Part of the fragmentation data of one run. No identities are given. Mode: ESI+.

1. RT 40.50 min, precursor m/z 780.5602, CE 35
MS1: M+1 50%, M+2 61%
m/z        I(rel)
441.254    20.2
447.276    11.0
455.383    14.6
472.698    11.0
479.693    11.6
500.386    66.6
502.065    26.7
520.181    100.0
521.682    13.6
537.731    13.5
556.352    13.1
565.155    24.5
589.250    12.0
668.527    15.9
697.340    93.7
721.120    15.6
762.497    17.9
763.288    28.8

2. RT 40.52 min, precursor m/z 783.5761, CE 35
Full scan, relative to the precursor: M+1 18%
m/z        I(rel)
263.185    5.8
314.325    9.9
378.323    3.9
502.355    63.0
503.348    61.4
517.353    10.7
521.183    100.0
540.782    3.3
563.602    9.0
570.502    4.2
575.893    6.9
597.280    3.4
600.549    13.6
701.739    13.4
705.303    4.1
727.135    3.3
765.305    16.4
767.243    12.3

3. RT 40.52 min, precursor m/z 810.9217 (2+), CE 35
m/z        I(rel)
666.143    14.6
680.020    50.2
680.935    5.5
722.570    10.7
736.606    100.0
737.384    15.3
787.840    11.8
788.598    9.7
793.128    8.9
793.899    3.5
801.786    4.3
994.358    3.6
1065.459   6.5
1066.504   4.0
1164.498   12.3
1165.505   10.4
1221.521   6.2
1222.498   4.8

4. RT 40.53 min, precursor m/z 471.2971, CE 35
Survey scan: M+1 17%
m/z        I(rel)
155.139    4.7
197.098    86.6
211.098    6.6
215.027    8.2
281.027    9.8
299.138    74.3
350.897    24.0
369.091    100.0
383.174    32.3
462.238    6.1

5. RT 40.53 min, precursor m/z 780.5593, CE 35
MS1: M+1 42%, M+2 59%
m/z        I(rel)
283.271    21.8
345.342    10.1
385.346    34.2
396.341    14.5
426.219    14.7
486.512    9.2
500.444    100.0
502.461    79.0
508.389    11.5
518.607    31.4
520.398    73.8
565.603    35.4
597.394    20.1
618.310    18.7
697.379    68.8
732.714    12.5
750.820    19.2
762.634    22.2

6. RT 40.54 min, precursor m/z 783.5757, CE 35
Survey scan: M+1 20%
m/z        I(rel)
474.122    30.4
491.351    17.0
502.407    70.4
503.465    100.0
505.322    35.8
519.247    15.0
520.369    52.1
521.712    17.9
553.722    78.7
559.013    30.3
571.086    10.4
574.616    6.1
600.382    44.3
620.641    20.2
621.676    7.6
659.420    24.1
694.900    8.2

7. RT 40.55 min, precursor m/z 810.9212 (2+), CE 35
m/z        I(rel)
666.066    24.5
679.797    47.7
680.440    46.8
722.521    19.5
727.744    6.9
736.270    100.0
736.954    91.7
788.013    31.1
789.001    6.5
793.232    11.5
801.747    5.3
994.387    5.8
1065.471   14.6
1066.517   6.1
1164.472   29.7
1165.448   19.0
1221.439   12.2
1222.542   5.8

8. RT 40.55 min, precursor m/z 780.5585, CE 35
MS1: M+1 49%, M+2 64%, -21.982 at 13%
m/z        I(rel)
390.878    16.3
445.283    24.4
479.341    21.4
500.259    93.3
502.409    91.4
518.381    100.0
520.135    28.4
545.620    32.7
564.815    16.2
567.017    38.5
597.499    42.1
609.504    20.8
618.497    17.9
682.328    20.3
727.441    21.0
762.365    19.9
763.009    17.6
763.805    21.6

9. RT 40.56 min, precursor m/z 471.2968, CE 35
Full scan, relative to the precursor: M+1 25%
m/z        I(rel)
137.082    4.3
155.072    4.1
185.219    3.6
197.121    100.0
211.028    6.9
215.046    8.0
280.749    11.7
299.114    81.2
304.300    3.4
333.234    5.1
350.744    21.5
357.806    3.3
369.199    98.4
383.253    52.6
389.447    3.0
452.833    6.2
461.776    4.7
462.389    4.2

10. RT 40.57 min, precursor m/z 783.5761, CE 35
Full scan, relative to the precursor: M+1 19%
m/z        I(rel)
471.752    26.1
502.236    89.8
503.345    100.0
512.846    28.5
518.749    8.0
520.331    66.4
521.467    47.3
569.420    7.2
600.568    21.5
695.267    13.4
757.807    17.0
766.402    5.6

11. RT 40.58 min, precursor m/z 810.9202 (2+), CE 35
m/z        I(rel)
308.224    3.3
666.040    14.8
680.017    52.5
680.884    6.4
722.563    14.4
736.575    100.0
737.436    8.3
788.049    22.2
793.031    9.6
793.958    3.5
801.645    3.4
994.432    3.3
1065.442   7.4
1066.477   4.9
1164.551   19.0
1165.527   8.5
1221.552   7.4
1222.466   3.4

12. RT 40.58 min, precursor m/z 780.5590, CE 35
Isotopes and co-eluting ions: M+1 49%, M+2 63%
m/z        I(rel)
453.898    14.4
470.236    25.4
483.103    17.1
487.011    14.0
500.545    59.6
501.670    27.5
502.508    100.0
506.995    17.3
518.431    30.0
519.430    15.2
520.398    27.5
524.535    12.3
679.059    12.1
680.470    17.7
697.230    25.2
710.370    22.8
750.497    19.2
762.311    38.0

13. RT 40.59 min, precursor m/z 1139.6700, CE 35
m/z        I(rel)
1010.454   4.0
1053.696   3.7
1081.546   100.0
1082.475   4.0
1121.552   35.5

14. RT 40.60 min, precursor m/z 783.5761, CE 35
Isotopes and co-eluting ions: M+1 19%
m/z        I(rel)
266.112    44.7
383.221    22.6
472.066    15.3
502.478    58.4
503.281    100.0
520.481    41.3
521.336    41.5
559.284    28.0
589.910    12.3
603.334    14.8
635.885    32.2
661.931    45.0
669.444    15.7
695.808    12.2
716.169    18.5
724.409    24.0
727.016    35.8
765.491    12.0

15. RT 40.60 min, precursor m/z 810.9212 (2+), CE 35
m/z        I(rel)
439.125    4.9
666.042    17.6
680.077    81.0
680.985    7.0
722.595    16.5
728.100    5.7
736.377    100.0
737.010    67.2
788.109    25.2
793.075    15.1
794.028    6.5
994.447    5.9
1065.389   8.9
1066.459   7.3
1164.514   20.6
1165.530   14.7
1221.513   11.2
1222.452   6.9

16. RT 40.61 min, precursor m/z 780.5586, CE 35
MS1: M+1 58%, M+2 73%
m/z        I(rel)
258.059    14.1
368.152    24.3
500.358    70.4
502.378    100.0
518.354    56.2
520.464    52.6
549.378    16.0
565.483    31.9
586.670    20.2
597.578    67.5
618.451    41.0
639.491    23.8
641.087    37.8
691.023    22.2
692.826    26.5
697.180    92.8
699.262    39.7
763.539    25.2

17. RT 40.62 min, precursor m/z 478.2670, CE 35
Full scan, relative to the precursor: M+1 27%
m/z        I(rel)
196.786    4.0
219.236    4.1
267.175    4.2
319.256    4.4
338.319    16.6
350.220    40.9
350.824    7.0
354.739    29.2
442.180    12.2
443.014    100.0

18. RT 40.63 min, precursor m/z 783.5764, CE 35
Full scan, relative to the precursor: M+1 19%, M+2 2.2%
m/z        I(rel)
457.993    8.9
501.811    25.2
503.581    100.0
520.096    5.5
520.784    28.8
521.414    10.8
552.842    34.7
571.215    3.3
583.177    4.6
600.456    6.0
620.703    7.8
679.402    5.8
737.263    12.2
766.610    3.3

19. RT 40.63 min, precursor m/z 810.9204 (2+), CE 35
m/z        I(rel)
666.044    15.2
680.089    53.6
681.054    5.1
722.582    16.1
727.677    5.7
728.533    3.6
736.537    100.0
737.437    12.3
788.125    16.5
793.542    9.3
994.381    3.8
995.443    3.2
1065.463   9.4
1066.523   3.4
1164.494   20.1
1165.460   10.1
1221.547   8.5
1222.552   4.4

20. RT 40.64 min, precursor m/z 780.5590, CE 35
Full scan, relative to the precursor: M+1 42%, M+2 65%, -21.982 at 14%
m/z        I(rel)
241.190    28.1
425.364    7.3
438.177    10.7
442.933    23.1
472.309    9.3
492.155    14.3
500.314    98.6
502.129    89.9
519.105    8.3
520.591    24.9
548.741    100.0
555.714    7.3
572.103    20.2
597.463    39.7
645.976    13.1
697.386    36.5
720.465    34.8
730.779    9.9

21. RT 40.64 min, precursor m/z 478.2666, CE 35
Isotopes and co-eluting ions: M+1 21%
m/z        I(rel)
196.843    3.5
267.042    4.6
319.218    4.3
338.351    38.3
350.364    83.3
354.679    26.6
411.048    3.2
442.195    9.0
442.879    100.0

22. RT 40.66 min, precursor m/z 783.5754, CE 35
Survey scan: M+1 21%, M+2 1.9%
m/z        I(rel)
338.349    7.1
465.211    5.6
493.243    9.7
502.384    83.9
503.316    100.0
520.221    76.4
521.174    19.5
521.901    4.5
599.123    4.7
600.486    19.4
603.551    48.2
611.554    18.6
619.886    17.1
623.346    8.9
701.979    23.0
751.069    15.1

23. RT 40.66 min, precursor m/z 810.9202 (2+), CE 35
m/z        I(rel)
666.040    13.1
680.059    51.8
680.963    5.1
722.345    6.2
722.947    6.7
727.731    3.6
736.574    100.0
737.468    8.4
787.787    10.1
788.485    13.5
793.154    9.3
793.991    3.7
1065.424   6.7
1066.444   4.1
1164.482   17.5
1165.557   9.6
1221.415   6.5
1222.510   4.7

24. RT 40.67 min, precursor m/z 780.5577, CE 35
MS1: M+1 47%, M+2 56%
m/z        I(rel)
334.257    18.7
369.454    27.3
379.121    52.9
445.303    21.2
500.305    76.7
502.344    27.0
518.402    100.0
520.441    90.3
566.192    36.2
619.658    28.9
655.480    42.1
697.532    34.3
721.638    23.4
735.962    42.9
762.266    66.4
762.970    53.8
763.583    20.4
764.476    50.3

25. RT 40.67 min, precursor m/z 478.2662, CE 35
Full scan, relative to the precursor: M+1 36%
m/z        I(rel)
267.019    3.6
319.242    6.3
320.724    3.6
338.322    37.6
350.346    100.0
354.120    4.8
354.853    14.8
397.185    3.9
442.290    12.0
442.902    56.3

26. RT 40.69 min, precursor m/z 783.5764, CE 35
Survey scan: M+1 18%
m/z        I(rel)
502.255    100.0
503.513    40.4
520.671    41.8
521.383    26.6
559.491    17.2
569.553    13.4
599.626    9.3
600.528    8.9
620.536    12.8
669.438    27.1
683.490    6.6
755.651    4.1
765.555    7.0

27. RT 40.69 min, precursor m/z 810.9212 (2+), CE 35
m/z        I(rel)
666.103    8.8
680.055    46.5
680.969    3.8
722.362    8.2
723.097    5.4
727.571    3.8
736.514    100.0
737.499    9.6
787.865    8.6
788.688    8.4
793.228    8.0
801.670    4.0
1065.449   6.0
1066.439   5.3
1164.516   16.4
1165.582   8.0
1221.538   6.1
1222.529   3.7

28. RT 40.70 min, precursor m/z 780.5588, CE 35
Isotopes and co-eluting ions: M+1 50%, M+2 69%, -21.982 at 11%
m/z        I(rel)
396.484    20.5
492.912    22.3
500.237    77.0
501.727    47.2
502.336    100.0
519.719    30.1
520.347    46.0
555.854    22.9
565.418    20.1
572.648    18.2
577.287    24.0
597.340    29.2
632.111    43.5
668.777    26.1
674.146    23.6
720.206    22.5
721.377    20.8
761.493    28.3

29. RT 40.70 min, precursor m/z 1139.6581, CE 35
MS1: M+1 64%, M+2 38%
m/z        I(rel)
1010.565   4.1
1081.568   100.0
1121.556   38.6

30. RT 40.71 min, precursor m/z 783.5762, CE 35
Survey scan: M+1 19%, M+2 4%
m/z        I(rel)
266.995    21.7
313.334    7.4
443.352    6.4
502.299    100.0
503.325    80.8
520.771    14.1
521.523    28.8
546.192    16.0
554.055    27.6
599.580    43.4
600.544    21.2
621.451    28.8
639.238    10.4
642.412    9.8
751.887    23.0

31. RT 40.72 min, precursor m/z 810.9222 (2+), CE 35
m/z        I(rel)
308.237    4.3
666.064    17.2
679.814    38.0
680.478    37.3
722.499    20.5
736.286    100.0
737.076    79.5
788.128    25.8
792.914    5.1
793.677    10.2
994.299    7.0
1065.471   13.3
1066.496   8.0
1164.556   25.1
1165.589   15.4
1166.661   4.5
1221.527   12.3
1222.445   9.9

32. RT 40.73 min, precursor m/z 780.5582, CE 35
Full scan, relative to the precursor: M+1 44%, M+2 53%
m/z        I(rel)
449.338    15.7
452.893    59.1
454.396    61.7
484.951    26.0
500.413    47.9
502.282    32.3
504.173    29.5
518.222    42.1
520.277    57.8
523.322    33.7
628.414    16.1
663.570    16.1
676.391    26.3
694.890    32.1
697.378    100.0
720.059    15.4
721.422    26.7
763.353    30.6

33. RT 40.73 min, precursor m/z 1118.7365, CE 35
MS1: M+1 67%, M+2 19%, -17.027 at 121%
m/z        I(rel)
429.241    25.5
500.656    19.6
524.448    36.5
649.452    55.7
784.433    54.0
943.625    29.5
1045.410   100.0

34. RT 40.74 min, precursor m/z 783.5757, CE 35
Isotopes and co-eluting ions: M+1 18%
m/z        I(rel)
243.925    13.2
371.732    14.1
395.972    32.2
502.426    92.6
520.402    45.5
521.169    61.3
574.959    12.8
598.440    77.1
600.624    47.3
619.418    100.0

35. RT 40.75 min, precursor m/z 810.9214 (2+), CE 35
m/z        I(rel)
456.278    4.5
666.049    21.6
680.027    80.8
680.991    10.5
722.572    21.7
727.678    9.8
736.334    100.0
736.968    91.5
788.121    36.3
788.900    4.5
793.227    14.7
994.576    5.7
1065.494   15.7
1066.550   4.6
1164.484   26.9
1165.524   18.2
1221.512   10.5
1222.560   6.8

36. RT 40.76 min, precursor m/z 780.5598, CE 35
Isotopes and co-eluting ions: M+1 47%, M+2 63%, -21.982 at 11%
m/z        I(rel)
377.056    11.2
425.485    29.0
434.813    14.3
500.581    83.4
502.482    52.5
503.322    9.2
518.414    100.0
520.313    18.5
559.144    33.3
572.051    14.0
597.514    11.5
618.285    19.8
666.507    20.6
682.783    9.3
722.554    40.5
728.539    37.0
756.153    24.8
762.543    20.8

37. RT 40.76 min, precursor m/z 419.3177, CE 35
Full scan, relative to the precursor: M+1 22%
m/z        I(rel)
274.835    7.1
281.863    11.4
283.941    14.2
293.147    9.2
321.339    16.6
322.358    15.9
333.175    100.0
334.134    38.7
335.247    59.9
338.736    15.1
345.287    6.1
349.126    8.5
350.772    12.5
354.318    8.3
363.301    8.0
368.339    31.4
375.325    8.2
389.203    13.3

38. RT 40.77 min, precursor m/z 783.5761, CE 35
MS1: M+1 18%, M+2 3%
m/z        I(rel)
443.239    6.9
446.398    16.2
458.976    4.5
477.447    4.6
502.554    72.8
503.498    100.0
520.475    78.5
521.308    13.7
559.092    37.2
600.772    5.1
604.685    6.4
642.666    6.4
671.617    4.8
700.563    10.4
709.873    12.2
752.897    10.2
764.966    3.2

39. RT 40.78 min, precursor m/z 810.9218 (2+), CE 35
m/z        I(rel)
665.797    9.9
666.521    7.2
680.010    49.7
680.889    4.1
722.336    7.9
723.109    4.4
727.679    4.5
736.547    100.0
737.426    10.4
788.111    17.0
793.328    10.2
994.419    3.6
1065.418   8.4
1066.419   5.2
1164.465   16.2
1165.480   9.0
1221.504   9.2
1222.541   4.2

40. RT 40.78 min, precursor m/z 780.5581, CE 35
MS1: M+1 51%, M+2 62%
m/z        I(rel)
331.409    12.5
368.191    15.4
405.997    21.9
425.402    18.4
476.687    18.5
487.285    22.2
500.341    100.0
502.367    86.1
518.235    32.7
520.485    18.4
541.420    12.6
637.396    13.0
655.671    12.6
680.699    11.9
681.635    13.0
697.310    28.8
734.610    20.4
762.623    25.8

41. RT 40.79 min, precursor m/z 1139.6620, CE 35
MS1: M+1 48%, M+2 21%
m/z        I(rel)
1010.612   3.8
1053.504   3.1
1081.556   100.0
1082.694   3.2
1121.597   35.9

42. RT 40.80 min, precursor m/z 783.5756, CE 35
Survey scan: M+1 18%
m/z        I(rel)
447.367    3.4
500.226    7.6
502.371    58.2
503.566    65.9
505.242    11.1
520.236    10.2
521.413    100.0
555.190    3.8
558.414    17.1
615.494    5.8
655.126    3.2
685.711    7.2
755.418    9.0

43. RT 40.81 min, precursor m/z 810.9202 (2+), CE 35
m/z        I(rel)
665.829    8.2
666.579    3.4
680.024    47.0
680.952    6.2
722.534    14.8
727.661    5.1
736.569    100.0
737.440    7.2
788.098    21.5
793.176    8.4
794.125    3.9
994.466    3.9
1065.452   7.6
1066.601   4.1
1164.611   17.0
1165.558   10.5
1221.462   6.4
1222.487   5.4

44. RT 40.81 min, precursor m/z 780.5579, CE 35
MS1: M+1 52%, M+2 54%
m/z        I(rel)
266.210    34.4
407.375    30.7
427.223    25.4
454.278    42.6
454.991    54.7
500.506    27.7
518.466    59.6
520.053    100.0
520.684    85.5
548.045    93.7
550.439    23.8
571.131    30.2
681.542    35.7
682.883    57.5
692.309    46.4
697.686    84.2
698.587    62.5
762.318    82.1

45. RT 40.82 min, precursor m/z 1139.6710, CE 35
m/z        I(rel)
1010.593   5.9
1081.580   100.0
1082.569   3.1
1111.530   3.1
1121.601   40.0

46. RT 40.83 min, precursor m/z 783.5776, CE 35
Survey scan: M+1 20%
m/z        I(rel)
406.937    9.5
502.322    100.0
503.482    92.9
520.292    58.3
521.462    15.9
553.318    12.8
572.453    7.7
598.455    9.6
599.775    17.2
681.467    8.9
700.452    4.1
765.722    8.7

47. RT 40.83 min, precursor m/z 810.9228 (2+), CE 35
m/z        I(rel)
666.091    23.8
680.012    92.4
680.852    7.8
722.322    13.4
722.936    15.0
727.718    8.6
736.317    100.0
736.959    98.8
787.870    20.4
788.616    15.1
792.752    6.9
801.667    7.3
1065.421   12.7
1066.487   8.0
1164.496   28.2
1165.488   16.1
1221.458   11.7
1222.573   9.1

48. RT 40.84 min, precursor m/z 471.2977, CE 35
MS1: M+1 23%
m/z        I(rel)
155.165    8.1
196.979    100.0
210.980    7.3
215.154    5.1
281.165    10.9
285.147    4.4
299.121    71.9
350.902    16.8
369.169    97.0
383.272    39.2
389.778    3.5
453.382    6.5

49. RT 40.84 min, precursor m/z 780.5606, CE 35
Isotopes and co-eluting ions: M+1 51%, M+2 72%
m/z        I(rel)
402.216    21.0
454.700    85.9
467.240    30.5
500.208    53.7
502.164    40.4
520.546    36.5
568.205    18.8
597.624    18.8
639.515    51.8
652.959    41.7
668.276    27.7
674.374    27.8
697.364    71.6
698.881    100.0
722.634    21.9
737.321    38.9
762.409    49.3
763.436    18.3

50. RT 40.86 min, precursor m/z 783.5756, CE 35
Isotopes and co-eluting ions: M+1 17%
m/z        I(rel)
404.486    15.3
495.292    14.6
502.578    99.0
503.373    100.0
520.285    50.5
521.419    49.1
527.719    12.0
572.423    29.4
621.373    6.2
642.477    6.8
667.324    5.8
671.608    31.1
693.140    16.5
723.688    8.5
737.417    13.3

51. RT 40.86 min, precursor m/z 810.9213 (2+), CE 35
m/z        I(rel)
665.779    7.8
666.627    6.2
680.054    49.7
680.958    4.9
722.554    11.2
727.599    5.0
736.541    100.0
737.455    5.7
787.790    12.2
788.571    8.9
793.249    9.3
801.676    3.6
1065.430   7.4
1066.503   3.4
1164.497   14.6
1165.504   9.6
1221.534   7.0
1222.603   3.5

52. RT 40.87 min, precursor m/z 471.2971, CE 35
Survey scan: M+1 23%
m/z        I(rel)
155.128    7.8
196.999    100.0
211.047    8.3
215.060    6.1
280.982    8.3
285.193    5.5
299.145    77.8
350.769    15.0
369.125    91.4
383.233    40.3

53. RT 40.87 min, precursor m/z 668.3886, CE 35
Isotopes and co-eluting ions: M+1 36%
m/z        I(rel)
299.102    14.5
369.151    4.6
470.335    7.1
471.013    100.0
475.208    3.5

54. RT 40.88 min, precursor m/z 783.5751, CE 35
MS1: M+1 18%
m/z        I(rel)
273.304    22.0
282.089    34.3
355.225    26.1
476.356    12.1
478.036    22.6
502.360    100.0
503.425    36.5
520.438    61.9
521.590    69.8
583.144    29.4
599.410    25.9
600.204    14.9
621.377    24.3
642.458    12.4
643.264    57.5
671.415    31.8
721.377    20.3
760.476    38.5

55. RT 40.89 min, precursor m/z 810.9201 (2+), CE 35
m/z        I(rel)
308.298    5.0
666.068    19.8
679.813    41.4
680.483    39.7
722.650    20.3
727.734    8.8
736.375    100.0
737.016    56.1
788.111    23.1
793.502    8.2
801.750    4.3
994.507    5.0
1065.499   13.0
1066.545   5.9
1164.548   22.9
1165.488   11.7
1221.565   8.8
1222.495   6.7

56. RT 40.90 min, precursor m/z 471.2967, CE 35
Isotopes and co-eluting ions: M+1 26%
m/z        I(rel)
155.152    11.1
196.988    99.5
211.080    7.1
215.135    7.7
281.055    10.4
285.058    5.4
299.176    73.5
342.661    3.8
350.909    17.3
369.182    100.0
383.201    38.6

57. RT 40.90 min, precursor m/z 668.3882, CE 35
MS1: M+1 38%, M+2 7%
m/z        I(rel)
299.139    19.5
369.039    3.6
470.440    18.0
471.123    100.0
475.329    3.5
488.191    11.6
488.847    24.9
650.173    3.4

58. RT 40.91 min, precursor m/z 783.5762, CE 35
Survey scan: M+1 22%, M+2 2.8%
m/z        I(rel)
313.215    12.1
488.308    13.4
502.161    66.8
503.286    100.0
520.251    96.8
521.500    63.0
556.167    8.6
574.286    6.2
599.041    17.3
671.463    13.2
685.162    4.9
715.889    11.9
726.313    12.5
739.047    4.1
764.367    3.8

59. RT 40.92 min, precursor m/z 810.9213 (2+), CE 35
m/z        I(rel)
666.108    11.5
680.062    48.8
681.063    3.1
722.584    12.9
727.600    4.1
736.549    100.0
737.489    9.1
787.802    10.3
788.557    12.1
793.133    9.0
793.935    4.0
994.369    5.5
1065.423   8.0
1066.472   3.9
1164.555   18.9
1165.558   7.1
1221.413   9.1
1222.512   3.7

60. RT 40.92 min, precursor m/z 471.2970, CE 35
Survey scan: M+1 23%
m/z        I(rel)
155.199    5.4
197.078    100.0
211.099    3.8
214.983    9.3
281.000    14.3
285.160    3.6
299.202    62.0
350.844    14.2
369.119    81.9
383.262    38.8

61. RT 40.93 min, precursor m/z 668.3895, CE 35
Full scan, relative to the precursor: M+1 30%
m/z        I(rel)
299.175    28.7
469.952    6.3
470.932    100.0
475.199    4.9
488.515    18.2
506.045    4.7

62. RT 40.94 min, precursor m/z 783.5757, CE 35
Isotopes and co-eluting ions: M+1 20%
m/z        I(rel)
409.467    3.7
470.297    4.1
502.490    89.6
503.507    73.1
504.718    6.8
520.405    100.0
521.216    21.7
570.032    3.5
600.139    7.7
620.276    12.2
621.239    21.8
659.313    6.1
700.523    21.5
701.534    6.5
729.267    6.0
766.333    14.6

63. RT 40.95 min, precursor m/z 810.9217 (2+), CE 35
m/z        I(rel)
666.044    23.5
679.842    44.1
680.470    47.6
722.310    11.3
723.097    13.2
728.112    9.7
736.308    100.0
736.968    86.9
788.050    31.9
793.171    14.8
793.811    10.0
994.367    11.0
1065.467   13.8
1066.597   6.0
1164.563   30.2
1165.525   18.2
1221.522   14.3
1222.453   5.6

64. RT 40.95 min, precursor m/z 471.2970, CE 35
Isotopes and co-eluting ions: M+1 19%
m/z        I(rel)
155.121    10.3
197.034    98.6
211.146    5.7
215.108    8.0
281.045    18.9
285.114    5.4
299.157    75.3
350.820    14.6
369.142    100.0
383.194    51.8
461.944    4.1

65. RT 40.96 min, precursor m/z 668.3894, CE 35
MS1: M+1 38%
m/z        I(rel)
299.199    50.5
369.132    3.3
469.934    6.6
470.855    100.0
488.339    8.8
489.013    3.9
505.819    5.4

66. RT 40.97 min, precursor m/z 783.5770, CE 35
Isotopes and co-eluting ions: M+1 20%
m/z        I(rel)
310.222    10.8
502.350    100.0
503.367    71.5
520.419    24.4
521.518    35.0
600.473    16.1
621.414    20.5
713.478    11.7
739.442    4.7

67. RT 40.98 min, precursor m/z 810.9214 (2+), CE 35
m/z        I(rel)
665.857    9.8
666.582    5.2
679.820    29.4
680.457    25.6
722.610    13.4
727.922    5.0
736.595    100.0
788.069    16.3
793.178    9.4
994.350    4.1
1065.412   8.2
1066.505   4.0
1164.479   15.4
1165.482   10.1
1221.587   7.3
1222.532   4.7

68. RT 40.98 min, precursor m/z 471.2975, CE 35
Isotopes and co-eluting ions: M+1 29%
m/z        I(rel)
155.075    8.2
196.981    92.8
211.096    7.3
215.080    10.9
281.070    11.3
285.180    9.2
299.134    87.7
351.005    16.9
364.982    3.0
369.093    100.0
383.216    50.2
453.079    4.5
462.063    4.9

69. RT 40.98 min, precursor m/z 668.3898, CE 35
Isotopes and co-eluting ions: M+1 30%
m/z        I(rel)
299.090    99.5
369.294    4.0
470.430    65.0
471.133    100.0
475.268    3.3
488.052    3.3
488.799    6.3
506.029    7.5

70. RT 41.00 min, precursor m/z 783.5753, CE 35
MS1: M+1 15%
m/z        I(rel)
409.210    21.9
443.242    6.2
485.105    5.0
500.159    8.1
502.433    100.0
503.354    68.0
520.421    70.9
521.422    63.4
543.005    9.7
553.957    55.6
572.419    5.0
600.793    25.9
620.257    10.2
631.372    11.7
701.841    21.2
719.365    12.3
723.058    10.9
742.548    34.0

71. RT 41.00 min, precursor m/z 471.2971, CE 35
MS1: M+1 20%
m/z        I(rel)
155.133    7.7
197.068    76.5
211.046    11.8
215.118    11.3
263.241    3.1
280.817    16.6
285.193    7.4
299.169    100.0
331.137    3.3
333.139    3.5
343.383    4.6
351.185    6.4
369.188    89.7
382.677    7.3
383.294    51.9
452.938    5.3
461.896    5.5

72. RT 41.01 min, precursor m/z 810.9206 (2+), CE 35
m/z        I(rel)
308.169    7.9
666.043    21.8
679.762    49.6
680.446    40.2
722.382    14.6
723.105    7.8
727.683    6.6
736.362    100.0
737.024    77.5
788.065    20.7
788.870    6.2
793.169    16.9
794.229    6.5
1065.466   11.6
1164.527   25.2
1165.528   19.9
1221.460   11.6
1222.530   8.2

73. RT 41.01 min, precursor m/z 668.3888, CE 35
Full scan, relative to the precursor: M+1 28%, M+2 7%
m/z        I(rel)
299.105    92.6
369.214    4.0
470.245    24.0
470.950    100.0
475.266    3.6
488.938    3.2
506.224    4.8

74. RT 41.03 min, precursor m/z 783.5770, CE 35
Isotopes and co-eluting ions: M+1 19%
m/z        I(rel)
257.021    12.9
263.081    5.2
383.427    6.0
443.187    5.5
502.207    39.4
503.409    100.0
520.304    78.4
521.282    30.2
621.513    7.5
623.278    3.1
733.408    9.6
765.754    13.3

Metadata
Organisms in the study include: Solanum lycopersicum, Solanum peruvianum, Solanum pennellii, Solanum galapagense
Mass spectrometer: LTQ-FT (Thermo Fisher Scientific)
Sample: organism: Solanum pennellii; tissue: fruit; cultivar: LA0716
Data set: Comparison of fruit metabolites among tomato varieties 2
